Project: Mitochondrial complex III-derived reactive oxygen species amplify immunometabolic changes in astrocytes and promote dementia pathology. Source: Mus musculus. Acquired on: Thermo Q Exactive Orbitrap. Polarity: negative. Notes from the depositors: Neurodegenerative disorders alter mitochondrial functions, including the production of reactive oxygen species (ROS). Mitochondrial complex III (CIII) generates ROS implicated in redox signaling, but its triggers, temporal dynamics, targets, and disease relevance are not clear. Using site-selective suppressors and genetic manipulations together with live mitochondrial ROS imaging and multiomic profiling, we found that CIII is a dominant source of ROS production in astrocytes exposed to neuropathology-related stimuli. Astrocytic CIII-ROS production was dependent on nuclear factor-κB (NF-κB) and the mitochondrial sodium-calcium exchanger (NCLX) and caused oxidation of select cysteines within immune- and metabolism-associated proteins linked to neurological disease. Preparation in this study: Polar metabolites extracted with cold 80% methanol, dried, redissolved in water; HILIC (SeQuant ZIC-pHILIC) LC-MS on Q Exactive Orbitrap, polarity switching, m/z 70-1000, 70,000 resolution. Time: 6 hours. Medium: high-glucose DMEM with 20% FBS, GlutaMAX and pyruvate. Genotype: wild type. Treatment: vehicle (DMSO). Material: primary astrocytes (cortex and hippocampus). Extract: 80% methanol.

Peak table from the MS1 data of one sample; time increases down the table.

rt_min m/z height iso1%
8.28 436.061 4.6e4 -
8.28 621.159 3.7e4 -
8.28 134.028 3.5e4 -
8.28 356.060 3.4e4 -
8.28 212.059 3.4e4 -
8.30 201.049 2.6e5 -
8.30 422.089 1.5e5 22
8.30 117.069 9.7e4 -
8.30 565.102 4.5e4 -
8.30 244.067 4.1e4 -
8.30 566.099 4.0e4 -
8.30 141.011 3.6e4 -
8.32 236.059 8.9e4 -
8.32 484.095 6.2e4 33
8.32 196.072 6.2e4 -
8.32 455.137 3.1e4 -
8.32 85.004 3.0e4 -
8.34 116.076 1.9e5 11
8.34 217.083 1.5e5 -
8.34 313.125 6.1e4 -
8.34 537.139 4.3e4 51
8.34 158.910 4.2e4 -
8.34 282.119 3.8e4 -
8.34 403.069 3.7e4 -
8.34 261.057 3.4e4 -
8.36 398.079 9.4e4 38
8.36 420.073 6.8e4 -
8.36 502.076 4.5e4 -
8.36 543.107 4.3e4 -
8.36 253.117 4.3e4 -
8.36 597.148 3.3e4 -
8.38 338.070 1.5e5 29
8.38 199.033 4.6e4 -
8.40 256.067 4.4e5 14
8.40 152.002 8.9e4 -
8.40 480.082 8.2e4 43
8.40 562.084 3.7e4 -
8.42 196.059 1.2e5 -
8.42 168.078 9.5e4 -
8.42 540.090 3.4e4 -
8.44 136.051 3.1e4 -
8.44 214.057 3.1e4 -
8.46 141.022 3.5e4 -
8.48 211.082 1.0e5 -
8.48 176.056 3.0e4 -
8.50 270.047 1.8e5 15
8.50 352.049 6.8e4 31
8.50 428.014 4.7e4 -
8.50 201.013 4.3e4 -
8.50 150.017 4.1e4 -
8.50 292.029 3.5e4 -
8.52 203.999 3.2e5 13
8.52 210.038 2.5e5 -
8.52 286.003 1.6e5 14
8.52 346.011 1.1e5 -
8.52 348.008 3.2e4 -
8.52 206.974 3.0e4 -
8.54 236.992 3.5e5 -
8.54 214.021 2.7e5 -
8.54 213.013 2.4e5 8
8.54 236.003 1.6e5 -
8.54 412.058 5.0e4 -
8.54 188.092 4.2e4 -
8.54 359.014 3.1e4 -
8.57 344.038 3.1e5 -
8.57 143.991 3.1e5 -
8.57 507.042 1.5e5 -
8.57 486.049 8.1e4 -
8.57 567.050 6.5e4 57
8.57 368.005 6.1e4 -
8.57 178.978 3.6e4 -
8.57 428.038 3.0e4 -
8.59 88.004 4.1e5 -
8.59 92.975 1.3e5 -
8.59 485.048 1.3e5 -
8.59 238.989 6.3e4 -
8.59 487.045 6.1e4 35
8.59 509.040 4.7e4 -
8.59 347.012 3.5e4 -
8.59 141.011 3.3e4 -
8.61 379.003 2.2e5 33
8.61 301.026 7.2e4 33
8.61 152.023 6.4e4 -
8.61 237.992 5.5e4 -
8.61 525.041 3.1e4 -
8.63 345.033 2.4e5 23
8.63 155.010 1.3e5 -
8.63 651.021 5.6e4 60
8.63 293.038 3.6e4 -
8.65 425.040 3.5e5 40
8.65 310.096 2.9e5 12
8.65 285.026 1.8e5 -
8.65 591.012 8.8e4 58
8.65 235.953 7.8e4 -
8.65 508.044 6.5e4 -
8.65 299.002 6.4e4 -
8.65 673.015 3.9e4 -
8.65 441.014 3.8e4 -
8.65 383.029 3.7e4 -
8.65 392.087 3.2e4 -
8.67 365.031 4.0e5 -
8.67 284.030 2.2e5 -
8.67 188.010 8.7e4 -
8.67 201.034 7.9e4 -
8.67 329.021 5.1e4 36
8.67 531.003 4.3e4 43
8.67 529.037 3.4e4 -
8.67 141.023 3.4e4 -
8.67 523.016 3.0e4 -
8.69 269.013 9.0e4 -
8.71 194.906 4.5e5 -
8.71 127.001 2.8e5 -
8.73 195.906 7.3e4 -
8.73 262.036 4.0e4 -
8.73 189.088 3.3e4 -
8.75 158.910 3.8e4 -
8.75 232.979 3.3e4 -
8.75 352.091 3.0e4 -
8.77 169.062 3.2e4 -
8.77 141.011 3.2e4 -
8.80 236.971 3.0e4 -
8.82 146.082 1.6e5 -
8.82 361.006 7.8e4 -
8.84 220.119 3.4e5 9
8.84 299.073 4.3e4 -
8.84 179.047 3.3e4 -
8.84 486.085 3.2e4 -
8.84 444.118 3.1e4 -
8.84 486.068 3.1e4 -
8.86 140.986 4.6e4 -
8.86 341.171 4.6e4 -
8.86 195.044 4.3e4 -
8.86 425.052 4.2e4 -
8.86 325.039 3.9e4 -
8.86 150.019 3.4e4 -
8.86 295.028 3.1e4 -
8.88 127.015 4.2e5 -
8.88 205.052 9.2e4 -
8.88 367.135 7.1e4 -
8.88 528.139 4.4e4 -
8.88 83.014 3.6e4 -
8.88 142.025 3.1e4 -
8.88 219.098 3.0e4 -
8.90 263.097 4.3e5 13
8.90 360.097 3.5e5 10
8.90 180.033 3.2e5 8
8.90 217.003 2.2e5 -
8.90 308.098 1.8e5 -
8.90 446.136 9.6e4 46
8.90 132.066 6.9e4 -
8.90 365.156 5.1e4 -
8.90 118.051 3.9e4 -
8.90 233.086 3.6e4 -
8.90 253.092 3.2e4 -
8.92 208.119 3.1e5 12
8.92 231.036 2.3e5 14
8.92 485.198 1.7e5 30
8.92 261.046 1.6e5 -
8.92 304.125 1.2e5 -
8.92 346.161 1.2e5 -
8.92 95.014 1.0e5 -
8.92 158.082 9.7e4 -
8.92 567.188 9.1e4 53
8.92 365.169 8.4e4 -
8.92 180.073 7.4e4 -
8.92 312.130 4.9e4 -
8.92 329.171 4.5e4 -
8.92 119.050 3.8e4 -
8.92 269.087 3.8e4 -
8.92 349.161 3.6e4 -
8.92 176.035 3.5e4 -
8.94 116.035 3.9e5 3
8.94 425.177 3.3e5 31
8.94 203.029 3.1e5 -
8.94 149.045 2.9e5 -
8.94 239.077 2.7e5 12
8.94 464.239 2.6e5 31
8.94 144.030 2.2e5 -
8.94 85.029 1.9e5 -
8.94 125.024 1.4e5 -
8.94 425.190 1.1e5 23
8.94 283.166 9.5e4 -
8.94 74.025 9.4e4 -
8.94 182.070 9.1e4 -
8.94 507.181 9.0e4 32
8.94 324.092 8.6e4 -
8.94 458.187 8.2e4 -
8.94 447.159 5.5e4 -
8.94 225.055 5.0e4 -
8.94 589.169 4.8e4 -
8.94 319.142 4.7e4 -
8.94 405.103 4.5e4 -
8.94 364.146 4.1e4 -
8.94 91.778 4.0e4 -
8.94 299.098 4.0e4 -
8.94 386.128 3.7e4 -
8.94 276.054 3.7e4 -
8.94 417.187 3.5e4 -
8.96 383.121 2.0e5 16
8.96 546.228 1.0e5 38
8.96 278.043 6.6e4 -
8.96 225.061 5.6e4 -
8.96 104.035 4.7e4 -
8.96 199.072 4.7e4 -
8.96 171.027 4.6e4 -
8.96 173.012 3.9e4 -
8.96 192.033 3.8e4 -
8.96 97.029 3.7e4 -
8.98 259.129 2.1e5 -
8.98 201.035 1.1e5 -
8.98 313.026 7.7e4 -
8.98 202.048 7.2e4 -
8.98 102.028 4.6e4 -
8.98 463.093 4.6e4 -
8.98 179.064 4.6e4 -
8.98 547.168 4.2e4 -
8.98 277.073 4.1e4 -
8.98 171.077 3.8e4 -
8.98 628.220 3.5e4 -
8.98 179.048 3.3e4 -
8.98 176.002 3.1e4 -
9.00 344.072 1.1e5 -
9.00 265.044 7.1e4 -
9.00 144.038 7.0e4 -
9.00 365.135 6.4e4 -
9.00 180.077 4.9e4 -
9.00 285.033 3.8e4 -
9.00 236.077 3.7e4 -
9.00 195.014 3.3e4 -
9.02 404.081 2.2e5 27
9.02 442.120 2.2e5 -
9.02 282.033 1.7e5 -
9.02 403.070 1.3e5 -
9.02 213.025 1.2e5 -
9.02 443.131 1.2e5 34
9.02 524.108 1.0e5 52
9.02 324.075 1.0e5 -
9.02 465.112 8.4e4 33
9.02 606.113 5.2e4 46
9.02 391.154 3.0e4 -
9.04 403.057 3.5e5 36
9.04 171.015 1.7e5 14
9.04 344.059 1.5e5 -
9.04 153.017 1.4e5 -
9.04 226.083 1.2e5 -
9.04 464.089 1.1e5 40
9.04 306.968 1.0e5 -
9.04 159.015 1.0e5 -
9.04 201.016 1.0e5 -
9.04 395.029 6.3e4 -
9.04 141.004 3.5e4 -
9.04 272.054 3.4e4 -
9.06 185.022 1.4e5 -
9.06 261.059 1.2e5 -
9.06 426.063 5.9e4 -
9.06 260.980 5.8e4 -
9.06 253.018 3.7e4 -
9.08 343.049 1.1e5 20
9.08 485.062 1.0e5 -
9.08 201.018 8.8e4 -
9.08 361.006 7.6e4 -
9.08 278.981 6.5e4 -
9.08 258.982 6.2e4 -
9.08 305.054 5.5e4 -
9.08 508.065 3.3e4 -
9.10 158.910 3.6e4 -
9.10 567.063 3.1e4 -
9.12 305.023 5.4e4 -
9.12 126.987 4.6e4 -
9.12 545.068 4.0e4 55
9.14 118.927 3.4e4 -
9.14 141.011 3.4e4 -
9.16 168.078 1.5e5 -
9.16 591.012 5.5e4 -
9.16 175.072 5.4e4 -
9.16 150.023 4.9e4 -
9.16 367.027 4.2e4 -
9.18 485.046 8.6e4 50
9.18 321.042 3.7e4 -
9.18 254.948 3.5e4 -
9.20 425.040 2.7e5 28
9.20 239.039 1.6e5 -
9.20 117.929 1.2e5 -
9.20 299.048 1.1e5 -
9.20 447.034 9.8e4 26
9.20 507.042 9.6e4 42
9.20 593.011 3.4e4 -
9.20 567.048 3.0e4 -
9.22 172.958 2.6e5 -
9.22 114.031 2.0e5 -
9.22 263.062 1.7e5 11
9.22 381.051 1.0e5 -
9.22 195.906 9.7e4 -
9.22 405.073 9.5e4 30
9.22 97.004 6.5e4 -
9.22 158.033 5.3e4 -
9.22 114.934 5.2e4 -
9.22 208.934 4.1e4 -
9.22 463.054 4.0e4 -
9.22 487.076 3.9e4 -
9.22 192.911 3.3e4 -
9.24 323.081 1.8e5 -
9.24 235.953 8.1e4 -
9.24 140.010 6.3e4 -
9.24 345.063 4.4e4 -
9.24 232.979 3.9e4 -
9.24 239.027 3.2e4 -
9.26 173.093 3.5e5 7
9.26 102.056 3.2e5 -
9.26 500.122 1.7e5 42
9.26 462.094 7.4e4 -
9.26 522.102 6.9e4 51
9.26 363.022 6.3e4 -
9.26 220.032 4.4e4 -
9.26 284.086 4.0e4 -
9.26 479.162 3.2e4 -
9.28 368.124 4.2e5 -
9.28 396.124 8.0e4 -
9.28 181.065 7.6e4 -
9.28 171.041 6.0e4 -
9.28 87.055 5.9e4 -
9.28 299.091 4.3e4 -
9.28 193.072 3.0e4 -
9.30 285.045 3.2e5 -
9.30 374.142 3.1e5 14
9.30 597.199 2.7e5 33
9.30 135.045 1.9e5 -
9.30 284.049 1.1e5 -
9.30 158.045 8.4e4 -
9.30 657.206 8.2e4 54
9.30 480.167 6.8e4 -
9.30 361.085 4.8e4 -
9.30 140.071 3.7e4 -
9.30 120.035 3.4e4 -
9.32 145.062 1.6e5 -
9.32 314.076 1.0e5 -
9.32 127.051 8.2e4 -
9.32 163.061 6.9e4 -
9.32 246.109 6.3e4 -
9.32 398.134 5.4e4 -
9.32 599.240 5.1e4 -
9.34 172.109 4.2e5 5
9.34 171.066 3.9e5 13
9.34 87.056 1.1e5 -
9.34 518.169 8.1e4 -
9.34 427.186 8.0e4 -
9.34 173.056 7.5e4 -
9.34 836.280 5.3e4 -
9.34 814.290 5.0e4 -
9.34 344.094 5.0e4 -
9.34 368.136 4.2e4 -
9.34 528.019 4.1e4 -
9.36 121.029 4.3e5 -
9.36 694.275 3.6e5 34
9.36 157.025 2.6e5 -
9.36 122.025 2.6e5 -
9.36 471.160 2.0e5 20
9.36 754.283 1.6e5 44
9.36 161.009 7.3e4 -
9.36 123.902 5.9e4 -
9.36 252.075 5.7e4 -
9.36 134.894 5.5e4 -
9.36 199.072 5.5e4 -
9.36 314.029 5.3e4 -
9.36 489.124 5.1e4 -
9.36 74.701 4.9e4 -
9.36 927.340 4.7e4 -
9.36 253.093 3.0e4 -
9.38 426.172 2.3e5 -
9.38 135.045 1.8e5 -
9.38 933.360 8.1e4 -
9.38 181.080 7.9e4 -
9.38 710.248 7.5e4 -
9.38 205.082 7.1e4 -
9.38 306.993 5.8e4 -
9.38 599.198 4.8e4 -
9.38 72.008 3.2e4 -
9.40 383.114 3.3e5 14
9.40 399.131 2.2e5 19
9.40 360.107 1.9e5 -
9.40 241.093 1.8e5 -
9.40 216.179 7.3e4 -
9.40 475.109 6.1e4 -
9.40 216.143 4.3e4 -
9.40 298.023 4.2e4 -
9.42 537.191 1.1e5 -
9.42 121.031 6.1e4 -
9.42 178.072 5.7e4 -
9.42 280.996 4.9e4 -
9.42 336.057 3.6e4 -
9.42 140.046 3.0e4 -
9.44 301.076 3.7e5 -
9.44 238.080 2.5e5 -
9.44 298.089 2.1e5 -
9.44 272.062 1.5e5 -
9.44 181.078 5.1e4 -
9.44 300.080 4.7e4 -
9.44 455.097 4.6e4 -
9.44 149.060 4.4e4 -
9.44 396.078 3.6e4 -
